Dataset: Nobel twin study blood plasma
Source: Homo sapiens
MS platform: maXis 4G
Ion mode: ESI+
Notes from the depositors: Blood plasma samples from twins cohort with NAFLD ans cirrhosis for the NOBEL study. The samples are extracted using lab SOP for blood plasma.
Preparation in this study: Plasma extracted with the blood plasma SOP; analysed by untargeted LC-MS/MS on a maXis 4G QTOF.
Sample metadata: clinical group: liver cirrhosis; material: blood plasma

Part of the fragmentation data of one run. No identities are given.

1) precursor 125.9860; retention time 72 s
78.996 = 9 | 84.081 = 7 | 84.933 = 7 | 84.959 = 100 | 88.932 = 11 | 97.009 = 6 | 102.968 = 19 | 106.943 = 9 | 108.988 = 5 | 109.064 = 4 | 119.018 = 9

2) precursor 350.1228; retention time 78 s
123.115 = 13 | 136.066 = 15 | 137.823 = 12 | 140.999 = 12 | 152.959 = 17 | 209.070 = 7 | 221.986 = 10 | 230.074 = 9 | 230.966 = 23 | 231.080 = 11 | 231.136 = 18 | 247.132 = 12 | 248.017 = 15 | 263.058 = 12 | 270.030 = 6 | 278.020 = 17 | 279.013 = 5 | 282.028 = 11 | 287.204 = 13 | 288.120 = 12 | 292.935 = 22 | 315.100 = 11 | 317.066 = 12 | 328.900 = 11 | 329.012 = 16 | 331.182 = 9 | 337.108 = 8 | 338.993 = 10 | 348.155 = 8 | 350.120 = 100

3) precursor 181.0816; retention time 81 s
90.947 = 21 | 93.072 = 11 | 97.971 = 35 | 113.963 = 43 | 125.962 = 7 | 129.960 = 12 | 131.972 = 11 | 136.074 = 15 | 139.980 = 11 | 141.938 = 17 | 141.960 = 74 | 146.996 = 16 | 154.121 = 14 | 156.133 = 19 | 158.971 = 16 | 159.971 = 100 | 160.013 = 5 | 163.096 = 11 | 165.071 = 13 | 177.980 = 15 | 181.082 = 33

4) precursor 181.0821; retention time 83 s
88.932 = 10 | 90.950 = 12 | 97.970 = 8 | 99.064 = 5 | 106.964 = 10 | 108.954 = 6 | 113.964 = 10 | 115.972 = 5 | 117.037 = 7 | 118.999 = 6 | 120.075 = 6 | 122.008 = 6 | 123.042 = 11 | 123.082 = 8 | 124.034 = 5 | 125.063 = 6 | 126.090 = 10 | 131.973 = 8 | 132.119 = 7 | 135.043 = 6 | 136.076 = 9 | 136.999 = 6 | 139.963 = 5 | 139.983 = 5 | 140.046 = 7 | 141.958 = 86 | 148.974 = 5 | 156.140 = 18 | 157.983 = 7 | 159.042 = 5 | 159.969 = 100 | 163.148 = 5 | 164.071 = 6 | 175.984 = 5 | 177.979 = 18 | 181.082 = 60

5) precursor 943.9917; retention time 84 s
168.059 = 9 | 227.073 = 7 | 242.096 = 6 | 249.059 = 5 | 261.058 = 12 | 284.056 = 8 | 298.075 = 7 | 354.023 = 8 | 405.038 = 5 | 407.073 = 7 | 434.034 = 6 | 439.968 = 5 | 447.121 = 6 | 462.090 = 7 | 469.121 = 5 | 475.146 = 5 | 479.141 = 7 | 495.558 = 6 | 521.517 = 5 | 574.033 = 6 | 580.907 = 6 | 625.077 = 12 | 626.973 = 5 | 630.978 = 6 | 649.823 = 6 | 718.046 = 6 | 744.832 = 5 | 749.507 = 9 | 760.042 = 7 | 782.034 = 6 | 857.137 = 5 | 880.011 = 8 | 928.234 = 5 | 934.100 = 5 | 940.987 = 8 | 943.995 = 100

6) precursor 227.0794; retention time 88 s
96.007 = 10 | 98.985 = 7 | 102.948 = 5 | 105.934 = 12 | 113.964 = 7 | 121.027 = 7 | 128.948 = 9 | 131.975 = 12 | 140.053 = 10 | 143.962 = 14 | 144.959 = 7 | 145.930 = 14 | 152.989 = 5 | 156.974 = 9 | 164.069 = 10 | 164.140 = 9 | 166.121 = 8 | 182.057 = 14 | 183.090 = 7 | 183.109 = 8 | 184.934 = 7 | 186.975 = 8 | 187.029 = 9 | 190.093 = 10 | 203.011 = 7 | 203.871 = 7 | 205.013 = 18 | 209.094 = 5 | 210.046 = 14 | 227.078 = 100

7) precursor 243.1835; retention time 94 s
79.055 = 6 | 83.080 = 8 | 85.028 = 32 | 88.074 = 9 | 89.930 = 7 | 97.967 = 5 | 102.093 = 42 | 123.050 = 7 | 123.114 = 8 | 128.112 = 8 | 131.975 = 9 | 132.967 = 6 | 134.102 = 6 | 137.074 = 5 | 141.957 = 7 | 145.044 = 9 | 150.093 = 7 | 151.039 = 7 | 158.968 = 8 | 159.970 = 9 | 162.075 = 6 | 163.976 = 6 | 178.128 = 9 | 183.103 = 6 | 185.086 = 21 | 185.985 = 10 | 193.136 = 13 | 202.110 = 31 | 202.993 = 7 | 204.126 = 11 | 205.034 = 5 | 215.147 = 9 | 220.967 = 5 | 227.079 = 6 | 232.038 = 9 | 243.183 = 100

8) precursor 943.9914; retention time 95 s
149.059 = 8 | 175.037 = 11 | 185.059 = 6 | 203.055 = 11 | 216.994 = 5 | 227.085 = 5 | 237.030 = 6 | 249.119 = 5 | 257.986 = 4 | 267.124 = 4 | 376.142 = 7 | 382.414 = 8 | 395.851 = 6 | 420.473 = 4 | 432.867 = 4 | 458.214 = 4 | 459.823 = 4 | 461.005 = 5 | 478.053 = 5 | 545.962 = 4 | 565.132 = 4 | 598.253 = 4 | 619.121 = 4 | 702.953 = 7 | 708.018 = 5 | 730.084 = 5 | 746.748 = 5 | 774.152 = 5 | 822.155 = 5 | 829.093 = 5 | 833.095 = 5 | 843.046 = 6 | 883.134 = 5 | 921.241 = 5 | 922.419 = 5 | 943.987 = 100

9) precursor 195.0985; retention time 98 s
106.993 = 7 | 111.079 = 11 | 113.966 = 9 | 123.047 = 9 | 124.107 = 9 | 133.924 = 11 | 134.095 = 7 | 135.038 = 14 | 146.000 = 6 | 146.964 = 9 | 150.990 = 9 | 155.030 = 8 | 160.050 = 7 | 171.948 = 11 | 183.017 = 7 | 195.097 = 100

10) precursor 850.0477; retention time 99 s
175.032 = 6 | 175.079 = 6 | 197.130 = 4 | 211.940 = 5 | 216.023 = 7 | 227.927 = 5 | 234.970 = 6 | 245.930 = 6 | 248.917 = 5 | 267.977 = 5 | 280.959 = 7 | 297.010 = 4 | 300.918 = 9 | 305.157 = 6 | 319.932 = 6 | 320.911 = 10 | 378.833 = 4 | 385.053 = 6 | 411.944 = 7 | 471.965 = 5 | 472.979 = 6 | 507.093 = 7 | 519.891 = 4 | 545.970 = 9 | 553.010 = 5 | 601.663 = 7 | 622.478 = 7 | 638.001 = 8 | 671.040 = 5 | 675.981 = 26 | 690.645 = 5 | 723.277 = 5 | 807.999 = 100 | 808.999 = 30 | 825.026 = 4 | 850.058 = 15

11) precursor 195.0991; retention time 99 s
89.062 = 16 | 111.932 = 15 | 131.031 = 14 | 133.017 = 13 | 135.042 = 25 | 142.022 = 7 | 150.080 = 14 | 165.982 = 9 | 166.053 = 13 | 171.016 = 14 | 173.103 = 8 | 173.988 = 12 | 177.052 = 7 | 177.126 = 19 | 179.068 = 10 | 183.100 = 9 | 186.028 = 18 | 195.100 = 100

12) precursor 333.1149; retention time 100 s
80.946 = 5 | 81.068 = 7 | 89.059 = 6 | 119.999 = 7 | 135.028 = 6 | 145.041 = 7 | 156.986 = 6 | 175.027 = 7 | 178.059 = 7 | 181.051 = 8 | 200.108 = 4 | 210.095 = 7 | 212.998 = 5 | 215.142 = 5 | 220.017 = 9 | 226.094 = 5 | 227.115 = 6 | 239.087 = 8 | 243.128 = 10 | 245.059 = 6 | 255.114 = 6 | 268.080 = 5 | 268.095 = 6 | 270.071 = 9 | 275.110 = 46 | 279.079 = 8 | 282.108 = 7 | 287.108 = 6 | 291.074 = 7 | 292.071 = 6 | 292.113 = 7 | 315.134 = 4 | 316.177 = 5 | 331.116 = 8 | 331.200 = 11 | 333.119 = 100

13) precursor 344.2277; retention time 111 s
89.059 = 22 | 95.953 = 1 | 97.862 = 2 | 119.075 = 2 | 123.117 = 2 | 133.085 = 24 | 134.087 = 6 | 134.896 = 1 | 148.066 = 1 | 167.024 = 1 | 175.939 = 2 | 177.115 = 12 | 178.114 = 1 | 182.066 = 2 | 209.118 = 2 | 211.129 = 2 | 221.143 = 2 | 222.147 = 2 | 229.114 = 1 | 236.099 = 2 | 239.147 = 5 | 243.041 = 1 | 259.158 = 2 | 283.173 = 6 | 285.044 = 2 | 285.282 = 2 | 293.181 = 1 | 302.920 = 2 | 309.931 = 3 | 315.134 = 1 | 327.203 = 100 | 328.202 = 8 | 329.205 = 2 | 339.884 = 2 | 342.189 = 1 | 344.229 = 6

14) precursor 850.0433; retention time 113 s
172.996 = 8 | 173.990 = 6 | 189.086 = 5 | 197.060 = 6 | 225.928 = 7 | 233.980 = 5 | 266.135 = 7 | 271.214 = 5 | 284.998 = 7 | 287.940 = 5 | 299.934 = 11 | 307.014 = 6 | 339.946 = 6 | 354.407 = 9 | 357.165 = 5 | 373.852 = 5 | 385.150 = 5 | 418.051 = 7 | 431.946 = 6 | 444.071 = 5 | 476.456 = 6 | 491.993 = 4 | 509.040 = 5 | 563.969 = 4 | 569.074 = 5 | 594.875 = 6 | 612.876 = 7 | 619.019 = 6 | 628.849 = 6 | 635.315 = 6 | 655.982 = 13 | 675.981 = 13 | 754.424 = 6 | 808.002 = 100 | 809.002 = 9 | 850.054 = 11

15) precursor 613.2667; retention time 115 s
179.062 = 7 | 189.047 = 4 | 197.130 = 7 | 200.045 = 6 | 232.987 = 10 | 242.984 = 4 | 263.092 = 5 | 278.952 = 8 | 280.931 = 5 | 306.863 = 5 | 318.042 = 8 | 319.950 = 5 | 348.962 = 4 | 351.026 = 5 | 359.957 = 5 | 368.997 = 7 | 371.095 = 8 | 378.970 = 5 | 423.014 = 4 | 423.151 = 7 | 425.045 = 5 | 429.018 = 6 | 431.061 = 6 | 437.178 = 7 | 437.237 = 100 | 438.239 = 27 | 439.246 = 13 | 440.976 = 4 | 442.235 = 6 | 470.047 = 4 | 479.245 = 4 | 513.956 = 6 | 524.992 = 10 | 556.953 = 5 | 610.535 = 12 | 613.262 = 34

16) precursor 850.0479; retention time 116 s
151.007 = 5 | 153.996 = 6 | 164.961 = 7 | 167.938 = 5 | 173.992 = 6 | 205.093 = 8 | 217.904 = 5 | 227.927 = 5 | 228.925 = 7 | 230.926 = 5 | 232.988 = 23 | 233.260 = 6 | 233.958 = 5 | 236.971 = 7 | 245.937 = 11 | 250.914 = 9 | 269.939 = 9 | 301.005 = 5 | 342.928 = 5 | 348.967 = 5 | 373.964 = 5 | 424.164 = 6 | 431.950 = 5 | 442.970 = 7 | 471.052 = 5 | 592.022 = 5 | 636.924 = 5 | 636.999 = 5 | 664.969 = 9 | 675.979 = 11 | 748.016 = 5 | 758.768 = 5 | 807.995 = 100 | 808.812 = 7 | 809.005 = 36 | 850.039 = 12

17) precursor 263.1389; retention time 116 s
161.047 = 18 | 164.071 = 11 | 166.133 = 17 | 185.094 = 13 | 187.814 = 12 | 204.965 = 9 | 205.085 = 15 | 223.158 = 10 | 226.966 = 10 | 261.137 = 17 | 263.136 = 100

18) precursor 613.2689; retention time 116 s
146.061 = 6 | 166.017 = 9 | 170.999 = 9 | 195.120 = 5 | 215.098 = 6 | 223.065 = 5 | 232.986 = 25 | 248.991 = 7 | 266.956 = 11 | 273.984 = 5 | 274.037 = 6 | 286.133 = 12 | 302.971 = 9 | 311.125 = 13 | 322.919 = 9 | 328.914 = 7 | 342.970 = 5 | 364.056 = 8 | 400.079 = 6 | 407.188 = 17 | 421.917 = 8 | 423.152 = 10 | 437.159 = 6 | 437.196 = 8 | 437.234 = 100 | 438.242 = 5 | 439.233 = 17 | 443.964 = 5 | 457.158 = 6 | 484.930 = 7 | 493.040 = 12 | 508.214 = 8 | 528.482 = 6 | 549.966 = 8 | 573.474 = 10 | 613.265 = 72

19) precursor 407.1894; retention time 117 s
85.034 = 1 | 120.080 = 1 | 183.031 = 1 | 199.027 = 1 | 202.016 = 1 | 203.053 = 1 | 226.052 = 1 | 230.035 = 1 | 232.941 = 1 | 232.977 = 1 | 244.029 = 1 | 244.991 = 1 | 271.043 = 1 | 289.015 = 1 | 294.178 = 1 | 309.130 = 1 | 321.046 = 1 | 323.197 = 1 | 336.027 = 1 | 341.042 = 1 | 347.030 = 1 | 349.184 = 15 | 350.188 = 3 | 351.179 = 1 | 352.952 = 2 | 353.016 = 1 | 371.202 = 1 | 375.708 = 1 | 378.953 = 1 | 389.228 = 1 | 405.221 = 1 | 405.316 = 1 | 407.189 = 100

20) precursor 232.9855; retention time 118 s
84.957 = 9 | 91.054 = 7 | 97.066 = 10 | 125.987 = 13 | 142.088 = 12 | 143.991 = 7 | 150.012 = 8 | 153.029 = 16 | 161.967 = 5 | 172.036 = 9 | 173.116 = 8 | 174.112 = 8 | 186.986 = 8 | 207.031 = 5 | 210.949 = 6 | 217.160 = 8 | 222.971 = 8 | 232.985 = 100

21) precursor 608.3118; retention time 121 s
89.060 = 17 | 128.082 = 4 | 133.089 = 19 | 151.003 = 3 | 219.111 = 4 | 221.136 = 4 | 229.037 = 4 | 232.988 = 4 | 239.158 = 5 | 240.139 = 5 | 260.962 = 4 | 262.945 = 5 | 275.096 = 3 | 293.096 = 3 | 304.888 = 4 | 308.121 = 4 | 308.870 = 3 | 387.046 = 5 | 415.254 = 44 | 415.747 = 4 | 416.259 = 9 | 429.235 = 12 | 430.230 = 8 | 434.893 = 4 | 437.237 = 100 | 438.234 = 7 | 447.078 = 5 | 454.977 = 4 | 467.953 = 5 | 486.578 = 4 | 517.924 = 3 | 576.475 = 5 | 590.215 = 3 | 599.022 = 4 | 604.827 = 5 | 608.311 = 29

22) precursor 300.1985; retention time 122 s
82.072 = 16 | 102.090 = 15 | 109.101 = 16 | 121.105 = 9 | 124.128 = 15 | 124.992 = 17 | 158.930 = 13 | 170.080 = 10 | 172.983 = 16 | 175.922 = 19 | 193.144 = 23 | 193.907 = 16 | 197.050 = 16 | 201.049 = 12 | 202.103 = 13 | 213.104 = 18 | 216.123 = 50 | 217.112 = 18 | 220.965 = 15 | 226.114 = 15 | 228.104 = 20 | 234.088 = 11 | 245.142 = 17 | 250.150 = 18 | 255.032 = 7 | 266.057 = 14 | 269.960 = 6 | 300.197 = 100

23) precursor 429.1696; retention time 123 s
75.028 = 10 | 103.036 = 5 | 132.100 = 4 | 168.063 = 4 | 188.987 = 4 | 192.008 = 4 | 192.110 = 8 | 194.058 = 7 | 195.004 = 5 | 205.089 = 4 | 217.879 = 7 | 220.947 = 5 | 237.065 = 5 | 243.120 = 9 | 244.007 = 3 | 244.044 = 5 | 247.051 = 7 | 256.005 = 5 | 274.975 = 6 | 292.941 = 5 | 300.196 = 6 | 301.068 = 4 | 302.130 = 4 | 306.771 = 6 | 319.069 = 6 | 319.192 = 4 | 340.878 = 4 | 358.977 = 6 | 391.024 = 4 | 393.065 = 7 | 394.872 = 5 | 401.373 = 7 | 403.060 = 4 | 403.954 = 7 | 407.193 = 4 | 429.174 = 100

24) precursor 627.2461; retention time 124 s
89.059 = 4 | 130.972 = 2 | 190.953 = 3 | 208.980 = 4 | 209.100 = 2 | 227.927 = 2 | 245.158 = 4 | 279.919 = 2 | 288.947 = 4 | 289.179 = 2 | 322.011 = 3 | 341.188 = 4 | 344.019 = 3 | 353.043 = 4 | 353.163 = 2 | 373.087 = 2 | 377.109 = 3 | 385.051 = 4 | 385.145 = 2 | 393.208 = 17 | 445.897 = 3 | 450.881 = 3 | 451.155 = 2 | 451.217 = 100 | 452.222 = 15 | 452.447 = 2 | 456.304 = 2 | 462.979 = 2 | 521.120 = 2 | 535.136 = 2 | 539.508 = 3 | 545.359 = 3 | 595.504 = 2 | 624.053 = 3 | 625.021 = 3 | 627.248 = 56

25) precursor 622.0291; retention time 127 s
80.948 = 2 | 125.022 = 2 | 146.111 = 2 | 166.931 = 2 | 168.084 = 2 | 186.971 = 2 | 204.969 = 2 | 206.953 = 2 | 208.971 = 2 | 212.916 = 3 | 227.922 = 2 | 229.928 = 2 | 229.953 = 2 | 239.948 = 2 | 245.937 = 2 | 247.932 = 2 | 267.944 = 2 | 269.939 = 2 | 272.929 = 2 | 274.930 = 3 | 324.972 = 2 | 331.959 = 3 | 351.961 = 3 | 353.950 = 2 | 371.955 = 3 | 375.046 = 3 | 393.970 = 2 | 440.842 = 2 | 455.985 = 2 | 467.355 = 2 | 509.115 = 2 | 511.006 = 2 | 539.999 = 12 | 548.023 = 2 | 558.014 = 4 | 622.029 = 100

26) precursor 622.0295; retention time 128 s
125.989 = 2 | 127.989 = 2 | 163.950 = 2 | 164.962 = 2 | 210.072 = 3 | 212.913 = 2 | 227.923 = 4 | 228.910 = 7 | 230.916 = 3 | 243.938 = 3 | 245.934 = 4 | 246.920 = 6 | 247.935 = 3 | 274.934 = 2 | 287.953 = 3 | 288.987 = 2 | 290.932 = 3 | 290.995 = 3 | 291.944 = 2 | 329.954 = 2 | 331.958 = 5 | 332.123 = 3 | 349.973 = 3 | 352.944 = 2 | 393.968 = 3 | 413.984 = 4 | 445.414 = 2 | 475.985 = 2 | 477.987 = 4 | 478.990 = 3 | 494.009 = 2 | 496.458 = 2 | 539.999 = 11 | 558.022 = 12 | 601.042 = 3 | 622.029 = 100

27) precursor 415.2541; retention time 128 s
86.098 = 44 | 89.060 = 46 | 113.078 = 11 | 132.100 = 24 | 133.087 = 100 | 134.089 = 9 | 138.066 = 12 | 164.085 = 10 | 168.067 = 11 | 173.091 = 11 | 178.042 = 12 | 216.125 = 28 | 219.135 = 29 | 221.142 = 13 | 225.850 = 10 | 226.070 = 11 | 237.093 = 10 | 239.053 = 10 | 243.060 = 15 | 250.133 = 9 | 265.163 = 10 | 297.153 = 18 | 299.038 = 9 | 303.123 = 11 | 305.986 = 10 | 319.192 = 9 | 339.988 = 9 | 341.917 = 13 | 359.984 = 12 | 370.924 = 10 | 375.145 = 13 | 392.698 = 10 | 397.261 = 9 | 398.231 = 10 | 406.267 = 13 | 415.260 = 55

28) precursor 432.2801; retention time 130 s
89.060 = 32 | 108.869 = 3 | 118.067 = 2 | 120.080 = 3 | 131.072 = 5 | 133.087 = 41 | 133.111 = 3 | 134.998 = 3 | 177.025 = 2 | 177.050 = 2 | 177.111 = 20 | 178.119 = 2 | 194.024 = 3 | 221.138 = 4 | 242.063 = 3 | 265.161 = 3 | 266.162 = 3 | 299.146 = 3 | 304.085 = 2 | 309.196 = 6 | 313.947 = 3 | 325.994 = 4 | 327.203 = 3 | 343.032 = 3 | 368.878 = 2 | 371.163 = 3 | 372.907 = 3 | 387.012 = 3 | 393.105 = 3 | 415.182 = 3 | 415.254 = 100 | 415.313 = 6 | 416.257 = 15 | 430.145 = 2 | 430.230 = 2 | 432.280 = 50

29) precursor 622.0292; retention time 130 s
131.957 = 3 | 144.003 = 2 | 160.963 = 2 | 204.971 = 6 | 206.968 = 4 | 212.915 = 4 | 226.077 = 4 | 227.926 = 4 | 243.939 = 3 | 245.935 = 6 | 246.917 = 3 | 247.932 = 5 | 264.899 = 2 | 267.945 = 6 | 274.931 = 4 | 290.923 = 5 | 292.926 = 2 | 331.921 = 3 | 331.957 = 3 | 332.810 = 2 | 351.963 = 3 | 353.952 = 3 | 391.985 = 3 | 393.969 = 2 | 413.973 = 3 | 415.973 = 3 | 416.965 = 2 | 452.553 = 2 | 475.993 = 10 | 477.981 = 4 | 480.100 = 2 | 506.061 = 3 | 539.997 = 5 | 558.022 = 2 | 618.200 = 2 | 622.030 = 100

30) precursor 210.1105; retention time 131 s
97.070 = 5 | 108.989 = 4 | 114.091 = 6 | 123.015 = 5 | 125.987 = 6 | 126.998 = 5 | 135.046 = 6 | 144.959 = 4 | 149.953 = 8 | 153.091 = 6 | 157.120 = 8 | 160.055 = 5 | 165.006 = 9 | 166.063 = 4 | 169.008 = 5 | 169.942 = 5 | 172.000 = 6 | 178.038 = 5 | 181.058 = 8 | 186.929 = 4 | 187.008 = 7 | 191.077 = 6 | 191.106 = 7 | 196.883 = 6 | 199.004 = 5 | 200.009 = 7 | 210.112 = 100

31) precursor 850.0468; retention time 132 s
123.043 = 6 | 167.933 = 6 | 240.834 = 9 | 245.936 = 13 | 246.926 = 8 | 266.928 = 9 | 269.933 = 7 | 297.163 = 7 | 299.923 = 8 | 337.938 = 6 | 348.120 = 6 | 361.001 = 9 | 369.195 = 6 | 377.080 = 8 | 418.764 = 6 | 447.988 = 8 | 451.951 = 6 | 451.983 = 5 | 455.946 = 6 | 469.953 = 6 | 500.003 = 6 | 633.073 = 6 | 649.358 = 5 | 668.940 = 7 | 672.458 = 10 | 675.901 = 5 | 675.983 = 11 | 696.984 = 5 | 713.015 = 6 | 789.837 = 7 | 796.836 = 6 | 796.901 = 6 | 807.458 = 5 | 808.001 = 100 | 809.008 = 34 | 850.039 = 14

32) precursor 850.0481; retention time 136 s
175.991 = 6 | 182.978 = 10 | 184.963 = 6 | 213.088 = 6 | 228.906 = 6 | 232.920 = 9 | 233.013 = 6 | 245.899 = 8 | 245.946 = 11 | 250.862 = 7 | 319.934 = 29 | 335.947 = 7 | 360.954 = 8 | 415.112 = 8 | 432.973 = 9 | 440.953 = 8 | 449.952 = 7 | 451.947 = 13 | 471.953 = 7 | 511.428 = 8 | 518.971 = 7 | 540.805 = 8 | 542.781 = 8 | 555.089 = 7 | 603.003 = 8 | 617.520 = 7 | 618.999 = 11 | 676.002 = 17 | 676.990 = 8 | 679.012 = 6 | 689.955 = 10 | 707.780 = 8 | 808.001 = 100 | 808.991 = 22 | 810.028 = 8 | 850.040 = 32

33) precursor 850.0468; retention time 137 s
113.945 = 5 | 149.946 = 4 | 182.958 = 4 | 185.946 = 4 | 198.925 = 5 | 199.142 = 5 | 223.096 = 5 | 227.925 = 7 | 243.937 = 7 | 245.939 = 4 | 269.000 = 4 | 285.159 = 4 | 299.924 = 7 | 328.954 = 4 | 331.190 = 4 | 339.934 = 4 | 385.954 = 4 | 393.000 = 4 | 401.949 = 4 | 419.995 = 5 | 451.948 = 4 | 510.852 = 4 | 523.961 = 4 | 542.892 = 4 | 569.964 = 4 | 609.562 = 4 | 655.447 = 4 | 655.996 = 4 | 666.861 = 4 | 676.014 = 4 | 759.998 = 4 | 808.001 = 100 | 808.679 = 5 | 808.999 = 17 | 810.008 = 4 | 850.043 = 14

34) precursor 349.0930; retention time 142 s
86.093 = 10 | 98.974 = 12 | 143.955 = 10 | 149.073 = 8 | 151.108 = 41 | 151.179 = 5 | 169.125 = 10 | 174.108 = 5 | 179.010 = 12 | 203.963 = 9 | 218.951 = 9 | 220.974 = 100 | 221.981 = 10 | 267.936 = 9 | 268.143 = 10 | 269.139 = 6 | 273.130 = 10 | 281.028 = 5 | 293.136 = 7 | 307.222 = 7 | 315.140 = 7 | 317.881 = 6 | 326.982 = 9 | 331.011 = 7 | 331.076 = 29 | 332.097 = 14 | 332.148 = 8 | 344.022 = 7 | 347.289 = 7 | 349.096 = 46

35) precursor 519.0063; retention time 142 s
95.010 = 3 | 99.985 = 3 | 120.079 = 4 | 133.083 = 5 | 149.069 = 13 | 165.048 = 3 | 167.096 = 5 | 177.046 = 3 | 182.060 = 3 | 194.054 = 3 | 198.059 = 6 | 210.960 = 3 | 226.107 = 3 | 234.916 = 3 | 236.963 = 3 | 265.093 = 6 | 267.154 = 3 | 273.122 = 4 | 285.880 = 4 | 323.141 = 4 | 325.104 = 4 | 339.182 = 4 | 371.072 = 6 | 375.975 = 3 | 389.226 = 3 | 391.985 = 4 | 393.066 = 3 | 418.885 = 3 | 435.802 = 4 | 461.285 = 4 | 474.272 = 3 | 498.492 = 18 | 507.504 = 8 | 515.020 = 3 | 517.143 = 4 | 517.223 = 100

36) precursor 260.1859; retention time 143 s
85.027 = 60 | 86.032 = 3 | 99.078 = 3 | 139.097 = 3 | 144.100 = 8 | 145.109 = 4 | 164.968 = 3 | 183.100 = 4 | 198.932 = 2 | 201.038 = 4 | 201.115 = 14 | 203.019 = 2 | 203.061 = 6 | 207.143 = 5 | 209.032 = 3 | 217.991 = 5 | 218.992 = 4 | 219.940 = 5 | 220.966 = 3 | 221.080 = 6 | 239.037 = 4 | 239.959 = 2 | 250.028 = 5 | 260.188 = 100

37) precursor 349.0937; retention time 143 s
95.089 = 11 | 102.094 = 9 | 115.004 = 8 | 131.003 = 5 | 143.094 = 12 | 145.056 = 10 | 151.099 = 6 | 162.077 = 10 | 172.024 = 8 | 173.007 = 10 | 201.982 = 6 | 202.000 = 6 | 202.220 = 6 | 202.959 = 27 | 213.004 = 6 | 216.123 = 6 | 218.880 = 6 | 220.972 = 100 | 221.964 = 6 | 246.030 = 8 | 247.073 = 5 | 250.158 = 19 | 255.157 = 8 | 274.129 = 7 | 274.966 = 5 | 279.029 = 7 | 284.971 = 7 | 287.187 = 6 | 288.035 = 13 | 324.890 = 12 | 331.079 = 42 | 333.087 = 8 | 333.141 = 7 | 349.095 = 8

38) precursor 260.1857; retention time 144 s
80.948 = 1 | 85.027 = 20 | 86.029 = 1 | 99.080 = 6 | 120.959 = 1 | 123.080 = 1 | 128.987 = 1 | 136.951 = 1 | 144.101 = 1 | 145.063 = 1 | 145.106 = 1 | 151.101 = 1 | 159.051 = 1 | 159.972 = 1 | 163.940 = 1 | 166.981 = 1 | 176.984 = 1 | 180.938 = 1 | 186.990 = 1 | 189.112 = 1 | 195.825 = 1 | 196.027 = 1 | 200.031 = 1 | 201.110 = 8 | 201.184 = 1 | 202.113 = 1 | 205.092 = 1 | 217.990 = 1 | 219.933 = 1 | 220.015 = 1 | 220.142 = 1 | 234.042 = 1 | 237.058 = 1 | 241.022 = 1 | 249.940 = 1 | 260.188 = 100

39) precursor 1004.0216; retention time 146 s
83.023 = 10 | 193.047 = 6 | 212.109 = 10 | 222.012 = 8 | 235.125 = 7 | 286.178 = 6 | 286.315 = 5 | 289.745 = 7 | 292.090 = 7 | 363.904 = 7 | 365.146 = 6 | 439.759 = 6 | 457.198 = 5 | 460.012 = 5 | 483.984 = 5 | 493.140 = 9 | 566.020 = 5 | 574.833 = 9 | 579.289 = 5 | 671.996 = 7 | 674.325 = 8 | 722.970 = 6 | 772.807 = 7 | 789.992 = 5 | 790.198 = 5 | 847.896 = 10 | 849.426 = 5 | 854.944 = 11 | 882.020 = 10 | 927.446 = 8 | 935.010 = 6 | 943.989 = 100 | 944.129 = 7 | 944.985 = 17 | 945.985 = 6 | 990.267 = 7

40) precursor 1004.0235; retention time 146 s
83.059 = 8 | 159.048 = 5 | 239.040 = 6 | 247.096 = 7 | 263.081 = 8 | 338.006 = 7 | 362.097 = 6 | 386.997 = 6 | 417.104 = 6 | 447.943 = 5 | 465.027 = 6 | 498.489 = 7 | 505.068 = 6 | 518.864 = 6 | 523.906 = 5 | 540.190 = 7 | 554.773 = 5 | 564.312 = 8 | 585.860 = 5 | 620.571 = 8 | 697.390 = 8 | 724.042 = 7 | 725.946 = 6 | 743.477 = 6 | 746.557 = 11 | 762.209 = 6 | 764.036 = 7 | 764.945 = 8 | 786.302 = 7 | 796.851 = 7 | 818.911 = 7 | 827.962 = 5 | 859.712 = 9 | 923.001 = 6 | 943.990 = 100 | 944.986 = 10
